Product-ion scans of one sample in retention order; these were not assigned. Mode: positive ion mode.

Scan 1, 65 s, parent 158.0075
strong (>30%): 88.950 97.957 98.936 102.945 106.962 107.962 115.967 116.975 117.962 128.022 132.087 133.979 134.948 134.994 138.952 140.965 142.983 143.059 143.979 156.086
medium (5-30%): 130.043 140.137

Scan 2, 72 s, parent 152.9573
strong (>30%): 87.985 92.950 109.074 116.929 124.007 130.009 134.945 136.939 152.954
medium (5-30%): 113.962

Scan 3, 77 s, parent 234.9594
strong (>30%): 116.960 134.941 140.002 152.949 155.972 156.930 164.984 166.966 168.963 180.068 191.003 191.945 194.955 196.943 199.929 200.923 201.870 203.939 210.934 212.959 216.934 217.937 218.942 219.176 224.008 230.250 232.873 234.959

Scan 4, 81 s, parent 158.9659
strong (>30%): 88.951 97.954 98.908 98.961 99.956 101.941 104.958 106.968 106.989 113.913 115.964 116.979 124.975 125.970 133.977 135.981 138.017 142.985 152.953
medium (5-30%): 134.941 144.075

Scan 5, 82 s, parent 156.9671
strong (>30%): 97.957 106.968 106.989 107.011 108.961 109.078 110.080 115.965 116.930 116.977 124.973 126.970 133.977 142.983 144.970 146.973 152.961
medium (5-30%): 118.054

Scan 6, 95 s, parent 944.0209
strong (>30%): 199.080 352.903 379.177 699.235 715.310 716.609 742.645 797.874 799.742 802.683
medium (5-30%): 292.350 932.887

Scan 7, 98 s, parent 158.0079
strong (>30%): 89.952 97.958 101.952 106.966 106.994 113.945 115.969 116.971 124.971 128.949 133.979 134.004 142.981 155.974
medium (5-30%): 88.952 116.932 117.085 120.924 120.944 127.973 130.134 134.944 138.846

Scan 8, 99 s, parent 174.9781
strong (>30%): 138.951 156.962
medium (5-30%): 90.910 100.955 116.056 116.937 118.921 120.935 120.955 131.090 134.948 140.959 141.957 142.981 157.957 168.969 174.977

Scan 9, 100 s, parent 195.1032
strong (>30%): 108.901 114.950 120.956 134.941 138.952 140.953 156.960 158.027 174.972 177.895
medium (5-30%): 116.932 130.891 132.110 146.968 181.937

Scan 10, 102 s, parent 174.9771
strong (>30%): 97.996 115.968 120.952 130.123 131.929 134.978 138.951 156.961 157.963 158.974 174.975
medium (5-30%): 90.984 133.937 140.946 146.973 157.817

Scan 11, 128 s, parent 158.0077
strong (>30%): 88.952 106.964 133.977 138.957
medium (5-30%): 89.969 97.956 106.990 110.942 115.968 116.932 120.928 134.943 136.941 139.951 152.952

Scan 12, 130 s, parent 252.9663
strong (>30%): 131.017 134.944 144.020 169.912 192.958 198.931 199.921 201.992 215.120 216.939 234.947 235.946 239.086
medium (5-30%): 98.962 113.148 118.920 121.906 136.072 140.924 182.916 183.908 194.913 196.943 208.921 218.935 236.924 236.952 237.105

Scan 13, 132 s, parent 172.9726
strong (>30%): 106.992 116.935 120.941 132.992 133.974 134.942 134.985 156.962 170.967
medium (5-30%): 110.007 117.066 137.929 138.953 139.934 152.948 154.920 155.002 169.953

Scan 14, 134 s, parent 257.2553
strong (>30%): 107.083 114.090 120.952 127.932 136.976 138.935 168.971 185.924 187.060 198.917 199.924 200.879 218.893 230.117 234.946 257.259
medium (5-30%): 156.978 197.919 200.927 206.935 236.936 252.942 254.889

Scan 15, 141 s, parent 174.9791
strong (>30%): 106.964 106.998 107.015 110.005 115.942 116.974 138.952 140.941 142.983 156.964 157.157
medium (5-30%): 94.898 106.939 111.957 114.997 116.032 118.966 122.018 127.017 134.941 139.003 157.063

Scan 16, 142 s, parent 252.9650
strong (>30%): 117.066 138.959 171.967 193.905 198.928 202.949 216.930 218.902 218.937 218.996 232.864 232.922 234.954 235.948 248.938
medium (5-30%): 95.086 105.068 133.912 168.971 180.921 201.924 217.174 217.946 219.208

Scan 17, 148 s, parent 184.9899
strong (>30%): 88.952 98.964 106.968 115.969 118.942 118.964 120.952 122.950 122.972 124.974 126.970 136.946 147.969 148.951
medium (5-30%): 113.960 116.949 116.973 138.970 142.983 150.954
weak (<5%): 144.912

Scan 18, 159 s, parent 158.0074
strong (>30%): 88.947 97.958 98.964 106.961 108.966 124.974 126.968 128.016 129.067 133.978 134.944 142.983 152.952
medium (5-30%): 115.968
weak (<5%): 112.970

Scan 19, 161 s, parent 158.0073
strong (>30%): 88.952 106.962 106.993 108.045 116.967 117.933 130.955 131.055 133.976 134.941 138.964
medium (5-30%): 73.103 104.051 116.932 120.939 135.055 138.949 138.957 148.944

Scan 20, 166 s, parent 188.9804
strong (>30%): 99.003 100.955 116.932 118.977 120.043 122.952 123.954 129.962 134.941 145.104 152.954 154.957 170.966 174.990
medium (5-30%): 116.952 116.997 128.956 176.962

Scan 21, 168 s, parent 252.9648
strong (>30%): 117.868 129.056 134.946 138.964 142.068 151.004 158.924 166.959 174.993 191.920 198.922 200.928 200.958 208.990 212.907 214.951 216.942 218.932 234.945 236.952 249.919
medium (5-30%): 138.926 160.892 183.916 191.940 201.051

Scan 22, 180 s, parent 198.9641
strong (>30%): 92.080 96.938 98.004 106.993 116.930 116.973 120.946 121.950 134.939 137.966 138.952 139.948 141.960 147.969 150.950 156.965 157.958 158.982 168.064 169.069 174.969 176.967 182.918
medium (5-30%): 107.993 123.947 142.955 158.953 176.971

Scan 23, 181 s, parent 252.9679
strong (>30%): 154.989 155.917 180.916 185.905 198.930 200.952 208.947 216.935 234.949 235.935
medium (5-30%): 103.062 138.959 149.143 156.970 160.907 167.917 169.989 174.987 183.907 183.934 184.986 196.927 199.921 200.921 201.924 218.940 235.251 236.946

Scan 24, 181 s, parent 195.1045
strong (>30%): 101.952 116.928 120.939 138.943 138.968 140.965 151.934 156.958 168.062 186.921 192.979
medium (5-30%): 93.892 96.944 135.057 174.977

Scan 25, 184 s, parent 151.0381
strong (>30%): 107.073 116.935 122.056 122.935 134.944

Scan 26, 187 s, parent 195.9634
strong (>30%): 116.933 138.964 156.961 169.069 170.956 174.969
medium (5-30%): 56.069 111.934 120.954 134.943 138.954 139.967 160.950 180.937

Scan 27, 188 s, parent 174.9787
strong (>30%): 88.866 94.900 97.958 116.971 120.955 122.946 134.941 138.952 139.956 148.944 149.939 156.959 157.964
medium (5-30%): 165.965

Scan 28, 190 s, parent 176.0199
strong (>30%): 88.992 120.941 124.976 133.935 138.954 142.981 151.031 155.039 156.918 156.963 158.957 159.034
medium (5-30%): 99.884 106.978 134.941 139.944 159.057

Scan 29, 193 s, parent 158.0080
strong (>30%): 88.949 107.958 112.113 113.960 115.968 116.932 116.976 119.954 124.971 133.977 134.948 136.977 138.959 143.985 144.097
medium (5-30%): 109.036 142.988 152.957

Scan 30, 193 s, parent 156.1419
strong (>30%): 100.969 106.974 111.965 115.969 116.932 122.946 124.977 133.981 134.939 152.952
medium (5-30%): 88.951 95.899

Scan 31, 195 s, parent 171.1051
strong (>30%): 116.932 131.085 134.944 146.968

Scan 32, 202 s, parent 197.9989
strong (>30%): 120.952 133.029 138.950 156.959 158.970 174.979 175.989 179.071
medium (5-30%): 69.971 96.945 122.947 129.072 137.051 141.955 157.842 157.962 176.983 182.077 190.948 194.913

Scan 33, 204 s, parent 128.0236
strong (>30%): 116.935
medium (5-30%): 112.073

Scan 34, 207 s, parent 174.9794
strong (>30%): 106.964 110.009 116.928 120.948 133.979 134.939 138.949 138.965 147.092 154.952 156.963 157.962 158.961 170.962
medium (5-30%): 116.976 121.951 124.954 128.943 147.810 150.957 155.980 156.201

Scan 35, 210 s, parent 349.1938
strong (>30%): 127.087 135.052 136.944 175.143 191.112 192.033 199.069 230.930 244.262 245.869 252.913 255.980 256.911 264.841 267.833 276.908 279.897 287.062 289.908 290.142 291.904 297.126 301.807 307.857 311.387 319.062 331.145 345.210

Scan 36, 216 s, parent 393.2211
strong (>30%): 140.052 149.026 150.022 206.129 247.092 253.867 254.877 258.906 261.873 272.929 275.955 297.037 307.205 329.022 348.818 358.866 390.894
medium (5-30%): 356.231 387.454

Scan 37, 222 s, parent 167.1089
strong (>30%): 96.947 115.057 115.973 116.000 133.011

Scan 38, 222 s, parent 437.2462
strong (>30%): 192.879 269.883 304.855 306.842 324.884 337.207 339.121 358.391 367.835 369.321 384.826 399.874 414.366 432.521
medium (5-30%): 331.906 358.859 397.172

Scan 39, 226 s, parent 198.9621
strong (>30%): 96.946 104.008 106.995 116.928 118.928 119.952 120.951 132.092 134.944 138.962 140.955 141.943 141.969 143.076 152.040 152.949 154.984 156.965 158.973 166.967 167.907 174.971 175.984 184.075 195.914
medium (5-30%): 141.131 164.821 177.797

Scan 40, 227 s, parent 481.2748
strong (>30%): 107.960 111.041 148.059 184.992 209.045 214.036 217.081 224.092 231.860 236.998 249.155 284.968 320.839 341.228 346.109 348.877 383.815 395.820 397.410 406.853 409.152 424.421 478.842 478.946
medium (5-30%): 186.941 338.901 346.035 347.826

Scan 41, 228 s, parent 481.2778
strong (>30%): 98.061 117.070 127.085 222.085 260.207 262.976 301.168 340.202 346.883 347.002 350.872 357.163 359.899 386.428 390.071 391.901 394.344 429.842 439.089 444.054 455.323 479.239 479.281
medium (5-30%): 379.953 383.971

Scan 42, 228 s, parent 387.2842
strong (>30%): 178.121 205.130 241.904 318.337
medium (5-30%): 136.923 149.138 173.099 188.150 194.804 197.142 198.934 206.134 223.142 226.934 227.018 233.904 241.777 245.864 251.125 259.149 277.100 277.879 315.082 323.368 326.856 343.869 378.914 385.208

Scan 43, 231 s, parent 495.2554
strong (>30%): 144.051 171.118 236.012 257.121 279.135 303.133 318.838 322.084 328.088 328.856 358.835 358.967 360.319 366.964 392.808 393.859 408.319 415.894 422.054 430.833 437.248 438.226 454.283 455.314 479.177 480.131 493.185 493.258

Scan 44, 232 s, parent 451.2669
strong (>30%): 133.102 138.130 144.085 146.156 222.946 238.129 254.102 262.079 276.858 277.117 295.198 301.137 307.836 312.892 313.167 319.902 323.235 332.167 341.235 342.405 358.862 371.876 373.844 384.064 391.208 398.048 400.004 410.852

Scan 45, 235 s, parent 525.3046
strong (>30%): 223.091 228.132 272.843 272.889 272.981 330.967 343.208 370.052 378.108 390.885 393.135 396.826 407.294 410.670 419.176 426.856 442.792 448.979 457.827 461.929 464.671 474.353 484.182 506.802 523.767
medium (5-30%): 136.069 175.103 323.217

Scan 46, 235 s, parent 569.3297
strong (>30%): 218.096 246.151 294.135 296.876 310.170 324.891 436.965 453.168 478.798 483.819 525.230 556.236 567.189
medium (5-30%): 207.073 511.194

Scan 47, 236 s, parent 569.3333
strong (>30%): 147.115 181.106 219.161 245.077 285.169 286.930 288.341 319.090 362.096 368.835 377.818 419.327 420.934 421.657 424.982 436.183 450.903 463.650 476.787 477.300 478.919 484.795 487.815 493.922 501.275 504.774 527.778 567.274

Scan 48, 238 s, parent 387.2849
strong (>30%): 205.131
medium (5-30%): 118.906 149.034 162.152 164.913 165.092 178.122 186.916 196.129 206.130 207.130 212.927 223.136 234.845 239.957 240.133 242.923 255.134 262.840 277.041 295.889 309.903 322.899 325.109 331.844 338.889 340.874 350.872

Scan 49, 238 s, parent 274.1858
strong (>30%): 104.117 119.895 134.828 134.925 140.918 150.083 151.091 156.086 157.050 167.023 169.098 176.875 184.107 185.118 186.119 198.129 198.933 200.107 202.122 209.932 214.123 216.907 218.937 231.084 234.948 244.990 256.167 270.884

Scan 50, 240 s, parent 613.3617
strong (>30%): 140.139 177.121 197.080 342.162 390.752 397.088 402.888 441.295 458.433 460.216 473.811 481.306 501.757 530.801 561.808 564.174 610.269
medium (5-30%): 223.098 367.071 422.050 563.196

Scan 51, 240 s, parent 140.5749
strong (>30%): 110.952 124.371
medium (5-30%): 131.464

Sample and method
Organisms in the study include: Acropora, Porites
Instrument: maXis
Preparation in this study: Tissue discs extracted in 70% methanol/30% water; Bruker maXis qTOF, water-acetonitrile gradient with 0.1% formic acid, 0.5 ml/min, positive mode data-dependent MS/MS.
Method: maXis qTOF positive mode
Extract: 70% methanol
Transect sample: B
Setting: Flint island
Material: coral or algae tissue disc
Study: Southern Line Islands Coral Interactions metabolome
